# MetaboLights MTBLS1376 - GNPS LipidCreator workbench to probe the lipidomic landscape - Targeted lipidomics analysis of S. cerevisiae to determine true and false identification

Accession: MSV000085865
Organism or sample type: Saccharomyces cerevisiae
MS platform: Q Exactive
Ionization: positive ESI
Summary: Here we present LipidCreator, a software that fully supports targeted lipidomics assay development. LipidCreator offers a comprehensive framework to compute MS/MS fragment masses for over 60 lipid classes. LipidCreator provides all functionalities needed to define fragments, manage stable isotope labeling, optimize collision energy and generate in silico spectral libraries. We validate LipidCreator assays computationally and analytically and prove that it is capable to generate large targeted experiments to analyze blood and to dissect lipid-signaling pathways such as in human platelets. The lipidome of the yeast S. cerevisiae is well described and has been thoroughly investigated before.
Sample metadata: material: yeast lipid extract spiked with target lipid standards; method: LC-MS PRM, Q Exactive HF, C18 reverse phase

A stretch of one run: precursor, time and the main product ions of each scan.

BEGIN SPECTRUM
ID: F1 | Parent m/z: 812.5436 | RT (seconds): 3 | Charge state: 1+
[68.053, 5]
[77.946, 4]
[95.862, 4]
[161.077, 4]
[177.054, 4]
[194.989, 5]
[212.038, 35]
[212.051, 100]
[342.002, 5]
[368.931, 5]
[369.788, 4]
[518.792, 17]
[552.234, 5]
END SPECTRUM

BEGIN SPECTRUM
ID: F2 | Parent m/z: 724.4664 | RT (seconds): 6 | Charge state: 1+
[52.025, 4]
[58.045, 5]
[60.058, 4]
[129.979, 5]
[200.156, 4]
[212.039, 28]
[212.051, 100]
[351.967, 4]
[500.809, 5]
[528.744, 18]
[679.513, 9]
END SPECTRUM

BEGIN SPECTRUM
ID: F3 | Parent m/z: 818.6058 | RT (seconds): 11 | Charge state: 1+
[85.932, 5]
[90.935, 5]
[112.943, 4]
[159.811, 5]
[194.041, 5]
[212.040, 100]
[212.053, 25]
[265.017, 4]
[271.730, 5]
[302.091, 4]
[348.912, 4]
[359.428, 5]
[382.277, 5]
[398.688, 4]
[524.735, 20]
[524.807, 20]
[612.508, 6]
[613.961, 5]
END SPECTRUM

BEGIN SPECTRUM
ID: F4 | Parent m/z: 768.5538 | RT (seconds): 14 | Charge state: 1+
[53.983, 7]
[115.915, 6]
[123.889, 6]
[376.849, 100]
[394.860, 12]
[429.993, 6]
[474.827, 59]
[603.192, 7]
[712.847, 22]
END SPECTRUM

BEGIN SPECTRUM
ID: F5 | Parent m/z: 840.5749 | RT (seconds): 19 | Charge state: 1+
[63.049, 5]
[103.013, 6]
[110.910, 5]
[112.998, 6]
[114.029, 6]
[196.090, 6]
[212.026, 74]
[212.039, 100]
[221.903, 6]
[279.239, 6]
[373.460, 6]
[546.718, 30]
[557.475, 6]
[569.721, 7]
[613.508, 7]
[665.760, 6]
[710.400, 6]
[752.630, 6]
END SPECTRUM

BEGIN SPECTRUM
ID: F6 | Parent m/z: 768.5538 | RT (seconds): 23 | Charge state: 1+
[68.001, 3]
[149.010, 3]
[177.988, 4]
[212.029, 100]
[245.807, 3]
[376.849, 57]
[394.859, 18]
[474.826, 34]
END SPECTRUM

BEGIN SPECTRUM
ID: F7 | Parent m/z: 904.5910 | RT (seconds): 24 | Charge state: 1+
[144.889, 4]
[165.093, 4]
[209.875, 4]
[266.234, 4]
[286.740, 4]
[331.037, 4]
[414.803, 33]
[512.780, 100]
[610.748, 6]
[712.795, 13]
END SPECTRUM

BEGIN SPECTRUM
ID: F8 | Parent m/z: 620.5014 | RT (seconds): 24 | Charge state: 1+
[113.865, 3]
[212.029, 100]
[223.791, 3]
[405.796, 4]
[406.747, 23]
[424.758, 33]
[481.210, 3]
[493.864, 4]
[533.197, 4]
[545.765, 3]
[551.630, 3]
END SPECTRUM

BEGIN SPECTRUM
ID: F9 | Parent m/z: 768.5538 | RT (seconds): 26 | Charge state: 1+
[55.962, 5]
[62.024, 7]
[152.111, 5]
[197.076, 6]
[288.715, 6]
[294.327, 6]
[315.839, 5]
[358.241, 6]
[374.738, 6]
[376.849, 100]
[394.859, 12]
[474.826, 59]
[502.831, 7]
[551.684, 6]
[639.997, 9]
[647.753, 6]
[680.452, 6]
[712.671, 14]
[744.746, 6]
END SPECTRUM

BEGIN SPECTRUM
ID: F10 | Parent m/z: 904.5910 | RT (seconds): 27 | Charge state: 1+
[65.091, 4]
[111.130, 4]
[188.776, 4]
[229.855, 3]
[253.833, 4]
[262.007, 3]
[323.191, 3]
[383.751, 4]
[414.803, 41]
[427.467, 4]
[488.389, 4]
[512.780, 100]
[712.714, 8]
[712.787, 9]
[748.433, 4]
[814.373, 4]
END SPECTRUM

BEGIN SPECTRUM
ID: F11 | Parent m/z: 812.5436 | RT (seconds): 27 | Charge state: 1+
[57.999, 6]
[58.059, 5]
[212.023, 100]
[212.036, 33]
[313.916, 6]
[326.047, 5]
[406.695, 5]
[406.729, 5]
[518.790, 35]
[553.722, 4]
[611.582, 5]
END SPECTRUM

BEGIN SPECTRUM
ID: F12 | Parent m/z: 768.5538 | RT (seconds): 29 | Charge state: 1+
[61.074, 6]
[100.065, 5]
[376.849, 100]
[394.858, 28]
[447.703, 7]
[474.826, 79]
[679.865, 8]
[712.688, 29]
END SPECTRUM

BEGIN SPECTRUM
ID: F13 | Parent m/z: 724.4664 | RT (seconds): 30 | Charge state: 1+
[50.947, 5]
[64.091, 4]
[110.117, 4]
[142.023, 5]
[197.119, 4]
[212.017, 100]
[212.030, 34]
[244.308, 5]
[457.958, 5]
[528.743, 19]
[642.466, 6]
[650.118, 5]
END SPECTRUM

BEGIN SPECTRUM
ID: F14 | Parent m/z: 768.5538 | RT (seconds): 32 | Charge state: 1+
[104.972, 6]
[141.062, 6]
[202.994, 5]
[245.250, 6]
[337.272, 5]
[352.980, 6]
[376.849, 100]
[381.672, 6]
[394.860, 11]
[397.431, 5]
[469.156, 6]
[472.748, 5]
[474.826, 59]
[492.823, 9]
[608.369, 5]
[712.757, 10]
[712.822, 9]
END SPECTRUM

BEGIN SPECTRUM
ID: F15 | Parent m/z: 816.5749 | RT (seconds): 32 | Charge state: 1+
[101.034, 4]
[138.890, 4]
[212.010, 17]
[212.023, 100]
[217.810, 3]
[224.868, 3]
[227.905, 4]
[260.713, 4]
[305.344, 4]
[437.421, 4]
[522.736, 18]
[786.310, 4]
END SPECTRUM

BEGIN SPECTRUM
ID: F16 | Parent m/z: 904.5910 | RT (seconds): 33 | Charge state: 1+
[66.070, 4]
[122.141, 4]
[174.175, 4]
[218.943, 6]
[236.816, 4]
[414.803, 42]
[485.962, 4]
[512.779, 100]
[712.473, 17]
END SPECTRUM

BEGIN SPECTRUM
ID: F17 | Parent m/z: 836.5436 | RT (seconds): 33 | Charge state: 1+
[62.073, 4]
[88.874, 5]
[119.891, 4]
[157.026, 4]
[159.150, 4]
[202.064, 4]
[209.217, 4]
[212.012, 32]
[212.024, 100]
[243.840, 5]
[370.870, 5]
[402.321, 4]
[405.985, 4]
[515.042, 6]
[574.735, 5]
[630.884, 5]
[771.920, 5]
END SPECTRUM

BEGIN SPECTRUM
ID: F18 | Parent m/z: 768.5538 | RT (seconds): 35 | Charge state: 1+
[55.000, 5]
[242.141, 5]
[282.739, 6]
[376.849, 100]
[394.859, 11]
[401.032, 6]
[474.827, 67]
[515.698, 6]
[630.428, 6]
[712.780, 26]
[763.032, 6]
END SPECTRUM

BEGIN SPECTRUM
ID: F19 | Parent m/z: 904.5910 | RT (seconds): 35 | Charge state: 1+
[174.135, 3]
[183.055, 4]
[189.991, 3]
[212.851, 4]
[366.659, 4]
[414.803, 33]
[466.105, 3]
[512.781, 100]
[712.853, 16]
[789.541, 4]
END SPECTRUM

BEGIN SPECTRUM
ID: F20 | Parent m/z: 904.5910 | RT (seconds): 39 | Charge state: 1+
[88.913, 4]
[97.112, 4]
[218.942, 9]
[265.109, 4]
[270.994, 4]
[295.776, 4]
[343.410, 4]
[414.804, 31]
[452.887, 4]
[460.696, 4]
[512.779, 100]
[712.875, 16]
[750.710, 4]
[793.342, 4]
END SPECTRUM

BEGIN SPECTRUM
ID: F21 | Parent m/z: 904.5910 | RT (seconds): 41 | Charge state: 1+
[63.082, 3]
[68.096, 4]
[80.014, 4]
[98.073, 3]
[138.864, 3]
[162.866, 4]
[164.867, 4]
[212.002, 14]
[212.015, 100]
[217.192, 4]
[310.167, 4]
[360.022, 3]
[374.767, 5]
[414.802, 37]
[421.377, 5]
[512.779, 89]
[591.183, 4]
[725.271, 4]
[796.407, 4]
END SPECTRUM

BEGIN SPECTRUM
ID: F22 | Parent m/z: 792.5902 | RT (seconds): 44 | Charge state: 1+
[69.927, 5]
[71.089, 6]
[75.103, 5]
[93.929, 5]
[97.949, 6]
[112.080, 5]
[113.873, 5]
[118.978, 5]
[161.054, 5]
[176.124, 5]
[212.005, 100]
[212.018, 43]
[217.168, 5]
[319.100, 5]
[573.028, 6]
[641.212, 5]
END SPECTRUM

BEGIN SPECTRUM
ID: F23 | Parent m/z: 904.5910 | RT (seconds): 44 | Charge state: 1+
[81.945, 4]
[189.900, 4]
[266.207, 4]
[322.365, 4]
[405.427, 4]
[414.803, 32]
[512.780, 100]
[707.369, 5]
[712.960, 17]
[754.007, 4]
END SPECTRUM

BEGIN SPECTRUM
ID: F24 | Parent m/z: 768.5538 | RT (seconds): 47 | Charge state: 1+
[57.972, 5]
[84.980, 5]
[194.163, 4]
[212.002, 44]
[212.015, 100]
[246.853, 5]
[376.848, 84]
[394.860, 26]
[474.826, 69]
[611.180, 6]
END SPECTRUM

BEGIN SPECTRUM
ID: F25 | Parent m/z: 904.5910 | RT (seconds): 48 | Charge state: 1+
[71.006, 3]
[76.910, 4]
[190.237, 4]
[218.943, 4]
[219.943, 3]
[224.088, 3]
[239.889, 3]
[414.803, 38]
[427.993, 3]
[512.780, 100]
[654.237, 4]
[712.634, 4]
[712.698, 14]
[784.612, 4]
END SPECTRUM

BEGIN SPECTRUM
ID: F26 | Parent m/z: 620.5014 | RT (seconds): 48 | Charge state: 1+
[58.022, 6]
[68.097, 6]
[71.058, 5]
[71.071, 6]
[71.085, 7]
[90.987, 6]
[101.074, 6]
[123.117, 6]
[187.840, 7]
[204.779, 5]
[212.000, 100]
[212.013, 66]
[303.035, 6]
[398.147, 6]
[406.747, 32]
[421.989, 7]
[424.758, 52]
[494.844, 6]
[586.268, 6]
END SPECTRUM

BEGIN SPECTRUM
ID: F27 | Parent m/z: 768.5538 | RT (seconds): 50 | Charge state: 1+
[61.953, 6]
[74.000, 6]
[154.154, 6]
[376.848, 100]
[394.860, 12]
[474.825, 66]
[569.575, 7]
[694.586, 7]
[712.636, 28]
[723.125, 7]
END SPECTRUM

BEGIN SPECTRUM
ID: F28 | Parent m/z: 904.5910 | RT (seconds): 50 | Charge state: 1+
[75.877, 3]
[105.107, 3]
[113.989, 3]
[126.038, 4]
[218.943, 4]
[230.737, 4]
[258.944, 3]
[266.718, 3]
[346.075, 4]
[414.803, 34]
[512.780, 100]
[553.529, 4]
[627.373, 4]
[686.380, 4]
[712.685, 6]
[712.747, 11]
[714.177, 4]
END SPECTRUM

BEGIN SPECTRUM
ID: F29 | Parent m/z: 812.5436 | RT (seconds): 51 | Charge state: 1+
[71.100, 5]
[89.021, 6]
[125.846, 5]
[132.116, 5]
[135.932, 6]
[146.879, 5]
[208.978, 5]
[211.998, 45]
[212.010, 100]
[220.916, 5]
[254.780, 4]
[351.007, 5]
[351.925, 5]
[451.209, 5]
[505.803, 5]
[518.788, 25]
[806.391, 7]
END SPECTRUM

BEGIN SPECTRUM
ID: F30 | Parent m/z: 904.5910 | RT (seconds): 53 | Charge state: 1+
[200.874, 3]
[255.914, 4]
[312.207, 4]
[362.376, 4]
[414.802, 38]
[512.780, 100]
[615.890, 4]
[712.731, 10]
[787.074, 5]
END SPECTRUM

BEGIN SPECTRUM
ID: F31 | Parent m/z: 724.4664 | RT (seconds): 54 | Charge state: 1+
[55.922, 5]
[212.001, 100]
[212.014, 21]
[283.014, 4]
[528.744, 20]
[576.960, 5]
[596.005, 5]
END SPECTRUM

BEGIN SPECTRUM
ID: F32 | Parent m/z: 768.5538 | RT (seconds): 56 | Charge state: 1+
[84.103, 6]
[214.270, 7]
[269.335, 6]
[376.849, 100]
[394.860, 12]
[474.825, 78]
[492.827, 7]
[506.144, 7]
[653.538, 6]
[712.708, 9]
END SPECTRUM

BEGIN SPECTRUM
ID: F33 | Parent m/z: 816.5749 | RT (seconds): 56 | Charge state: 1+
[59.060, 5]
[93.972, 7]
[104.006, 5]
[182.990, 6]
[211.998, 100]
[212.011, 68]
[213.184, 6]
[215.162, 6]
[252.971, 7]
[288.751, 7]
[312.817, 6]
[339.973, 6]
[398.094, 6]
[443.029, 6]
[464.859, 6]
[475.198, 6]
[522.735, 29]
[662.343, 7]
[677.666, 6]
END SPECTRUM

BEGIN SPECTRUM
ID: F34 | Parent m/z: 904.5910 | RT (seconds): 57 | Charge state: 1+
[71.023, 3]
[79.900, 3]
[97.059, 4]
[100.990, 3]
[218.943, 5]
[414.803, 23]
[426.264, 3]
[498.774, 3]
[512.780, 100]
[560.877, 3]
[592.814, 4]
[711.747, 12]
[749.000, 3]
[885.074, 3]
END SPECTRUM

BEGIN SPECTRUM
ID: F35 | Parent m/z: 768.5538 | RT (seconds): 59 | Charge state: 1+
[127.918, 7]
[213.055, 7]
[244.041, 6]
[376.849, 100]
[394.859, 27]
[395.718, 6]
[474.826, 64]
[712.657, 24]
END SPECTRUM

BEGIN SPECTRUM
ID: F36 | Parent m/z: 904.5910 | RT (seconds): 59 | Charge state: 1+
[87.961, 4]
[106.061, 4]
[111.859, 4]
[120.968, 4]
[218.943, 7]
[243.056, 4]
[318.914, 4]
[411.748, 5]
[414.803, 44]
[448.292, 4]
[482.903, 4]
[512.779, 100]
[712.779, 10]
END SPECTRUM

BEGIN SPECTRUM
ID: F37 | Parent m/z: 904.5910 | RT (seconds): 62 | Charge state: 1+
[127.910, 3]
[217.982, 3]
[219.911, 3]
[239.036, 4]
[414.803, 35]
[419.999, 3]
[512.780, 100]
[521.750, 4]
[560.785, 4]
[610.743, 4]
[712.840, 15]
[880.121, 4]
END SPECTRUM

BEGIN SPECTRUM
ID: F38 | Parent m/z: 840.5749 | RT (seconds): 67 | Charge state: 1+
[62.890, 6]
[65.997, 4]
[211.988, 32]
[212.001, 100]
[228.757, 4]
[312.250, 4]
[357.693, 4]
[432.484, 5]
[515.950, 6]
[577.107, 5]
END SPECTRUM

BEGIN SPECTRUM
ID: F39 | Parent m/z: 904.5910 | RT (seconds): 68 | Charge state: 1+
[84.024, 5]
[118.854, 5]
[120.966, 8]
[218.943, 100]
[246.302, 5]
[316.920, 26]
[414.896, 7]
[437.859, 5]
[576.638, 6]
[712.918, 17]
END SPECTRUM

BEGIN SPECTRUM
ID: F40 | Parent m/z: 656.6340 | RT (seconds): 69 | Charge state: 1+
[58.063, 5]
[96.050, 6]
[115.885, 6]
[129.919, 7]
[145.829, 6]
[198.151, 6]
[211.948, 59]
[211.964, 100]
[211.976, 36]
[211.988, 43]
[211.997, 49]
[212.006, 36]
[212.016, 10]
[220.875, 6]
[521.958, 6]
END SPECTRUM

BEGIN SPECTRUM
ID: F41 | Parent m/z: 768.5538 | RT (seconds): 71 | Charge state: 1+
[62.923, 5]
[88.928, 4]
[89.120, 5]
[96.902, 5]
[99.936, 5]
[211.936, 7]
[211.946, 30]
[211.961, 100]
[211.972, 25]
[211.983, 23]
[211.992, 30]
[212.000, 22]
[212.009, 15]
[311.762, 4]
[434.310, 5]
[755.976, 5]
END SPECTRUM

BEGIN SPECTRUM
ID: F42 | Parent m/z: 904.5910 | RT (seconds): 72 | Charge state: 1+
[120.967, 10]
[218.943, 100]
[316.920, 16]
[414.897, 13]
[427.046, 3]
[531.355, 3]
[712.656, 4]
[712.717, 5]
END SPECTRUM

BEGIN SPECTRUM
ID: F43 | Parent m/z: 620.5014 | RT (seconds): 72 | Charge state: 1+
[52.051, 4]
[62.046, 6]
[88.060, 6]
[137.969, 5]
[211.937, 6]
[211.948, 48]
[211.963, 100]
[211.975, 32]
[211.986, 38]
[211.995, 42]
[212.005, 31]
[212.014, 6]
[212.026, 6]
[212.037, 6]
[243.269, 6]
[268.244, 5]
[489.815, 7]
[589.760, 6]
END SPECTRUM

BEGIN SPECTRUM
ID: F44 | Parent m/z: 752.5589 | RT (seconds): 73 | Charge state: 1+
[167.168, 4]
[211.942, 13]
[211.956, 100]
[211.969, 16]
[211.979, 19]
[211.988, 23]
[211.997, 21]
[212.005, 11]
[212.015, 6]
[318.117, 4]
[401.736, 4]
[523.145, 4]
[553.997, 4]
[559.053, 5]
[597.853, 4]
[615.957, 4]
END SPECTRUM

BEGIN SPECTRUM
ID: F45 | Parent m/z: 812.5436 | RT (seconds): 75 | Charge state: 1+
[62.924, 4]
[82.049, 4]
[130.945, 4]
[211.934, 6]
[211.958, 100]
[211.971, 15]
[211.981, 20]
[211.990, 25]
[211.999, 25]
[212.008, 9]
[212.017, 7]
[338.230, 4]
[361.246, 5]
[508.536, 4]
[530.192, 4]
[794.167, 4]
END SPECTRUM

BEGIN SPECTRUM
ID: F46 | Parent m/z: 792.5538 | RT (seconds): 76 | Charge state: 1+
[211.920, 4]
[211.930, 5]
[211.954, 100]
[211.967, 14]
[211.977, 19]
[211.987, 24]
[211.995, 22]
[212.004, 11]
[212.013, 5]
[235.283, 4]
[384.732, 4]
[400.900, 52]
[555.917, 4]
[582.291, 4]
[596.715, 24]
[618.349, 4]
[707.603, 5]
END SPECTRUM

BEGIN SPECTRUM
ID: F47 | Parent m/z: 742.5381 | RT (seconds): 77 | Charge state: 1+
[62.937, 4]
[211.954, 100]
[211.968, 23]
[211.978, 26]
[211.988, 31]
[211.997, 26]
[212.006, 18]
[212.015, 5]
[278.906, 4]
[285.930, 4]
[602.008, 4]
[617.216, 4]
END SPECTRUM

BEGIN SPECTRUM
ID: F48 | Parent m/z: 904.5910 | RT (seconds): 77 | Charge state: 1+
[64.904, 4]
[64.943, 4]
[187.887, 4]
[218.943, 100]
[226.032, 4]
[312.865, 4]
[316.921, 17]
[351.945, 4]
[380.346, 4]
[414.897, 7]
[507.451, 4]
[572.131, 4]
[712.671, 10]
[875.109, 4]
END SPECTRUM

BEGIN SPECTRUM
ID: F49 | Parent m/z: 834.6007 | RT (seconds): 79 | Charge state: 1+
[150.012, 6]
[211.946, 65]
[211.961, 100]
[211.972, 36]
[211.982, 33]
[211.991, 38]
[212.000, 26]
[212.008, 15]
[219.848, 5]
[386.165, 6]
[405.330, 6]
[539.173, 6]
[549.793, 6]
[579.662, 6]
[665.165, 7]
END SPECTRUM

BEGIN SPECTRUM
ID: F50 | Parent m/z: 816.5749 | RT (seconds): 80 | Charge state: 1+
[59.903, 5]
[146.994, 5]
[160.096, 5]
[160.106, 6]
[211.924, 8]
[211.948, 100]
[211.964, 45]
[211.975, 36]
[211.985, 48]
[211.994, 40]
[212.004, 27]
[212.015, 7]
[284.140, 6]
[353.807, 5]
[482.035, 7]
END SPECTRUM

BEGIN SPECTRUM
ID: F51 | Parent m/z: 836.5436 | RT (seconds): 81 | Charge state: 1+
[62.968, 5]
[63.020, 6]
[68.066, 6]
[110.936, 7]
[155.948, 6]
[195.175, 5]
[211.947, 100]
[211.962, 72]
[211.973, 38]
[211.983, 40]
[211.992, 42]
[212.001, 28]
[212.010, 12]
[237.995, 6]
[276.729, 6]
[373.349, 6]
[789.310, 7]
END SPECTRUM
